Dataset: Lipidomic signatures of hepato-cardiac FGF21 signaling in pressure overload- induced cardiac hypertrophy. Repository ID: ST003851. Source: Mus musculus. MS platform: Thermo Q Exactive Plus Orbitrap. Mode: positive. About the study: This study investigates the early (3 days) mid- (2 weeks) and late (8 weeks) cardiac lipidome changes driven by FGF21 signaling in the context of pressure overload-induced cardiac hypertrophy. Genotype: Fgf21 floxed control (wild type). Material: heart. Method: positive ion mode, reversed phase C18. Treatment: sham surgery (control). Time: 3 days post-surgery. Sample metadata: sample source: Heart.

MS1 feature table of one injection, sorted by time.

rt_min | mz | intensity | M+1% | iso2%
1.72 | 239.2245 | 7.5e4 | - | -
1.73 | 358.3674 | 1.3e5 | - | -
1.74 | 312.3617 | 2.2e5 | - | -
1.74 | 452.3730 | 9.7e4 | - | -
1.75 | 628.4986 | 1.4e5 | - | -
1.75 | 328.2326 | 7.0e4 | - | -
1.76 | 608.3911 | 9.1e5 | 36 | 7
1.76 | 696.4435 | 2.8e5 | 37 | 59
1.76 | 195.1226 | 1.8e5 | - | -
1.76 | 552.3295 | 1.5e5 | - | -
1.76 | 617.2638 | 9.8e4 | - | -
1.76 | 614.3269 | 9.7e4 | - | -
1.76 | 649.2743 | 7.2e4 | - | -
1.77 | 1069.7147 | 1.6e6 | 61 | 13
1.77 | 562.3256 | 9.2e5 | 31 | -
1.77 | 1058.7173 | 6.9e5 | 144 | -
1.77 | 627.4690 | 4.4e5 | 32 | -
1.77 | 543.3429 | 3.9e5 | 63 | -
1.77 | 506.3592 | 3.8e5 | 35 | -
1.77 | 608.3220 | 3.4e5 | 27 | -
1.77 | 184.0729 | 3.2e5 | - | -
1.77 | 627.2923 | 2.8e5 | 28 | -
1.77 | 814.5101 | 2.5e5 | 85 | -
1.77 | 535.3534 | 2.4e5 | 72 | -
1.77 | 552.8291 | 2.3e5 | 88 | -
1.77 | 568.4077 | 2.0e5 | - | -
1.77 | 657.4797 | 1.9e5 | - | -
1.77 | 805.0254 | 1.8e5 | 107 | -
1.77 | 614.3395 | 1.6e5 | 39 | -
1.77 | 584.4710 | 1.5e5 | - | -
1.77 | 626.2947 | 1.4e5 | - | -
1.77 | 570.3996 | 1.3e5 | - | -
1.77 | 184.0713 | 9.8e4 | - | -
1.77 | 554.3324 | 9.0e4 | - | -
1.77 | 327.2524 | 7.8e4 | - | -
1.80 | 388.3926 | 9.8e5 | 27 | -
1.80 | 287.2361 | 3.0e5 | - | -
1.80 | 592.3442 | 2.7e5 | 35 | -
1.80 | 797.0361 | 2.2e5 | - | -
1.80 | 1060.7215 | 1.6e5 | - | -
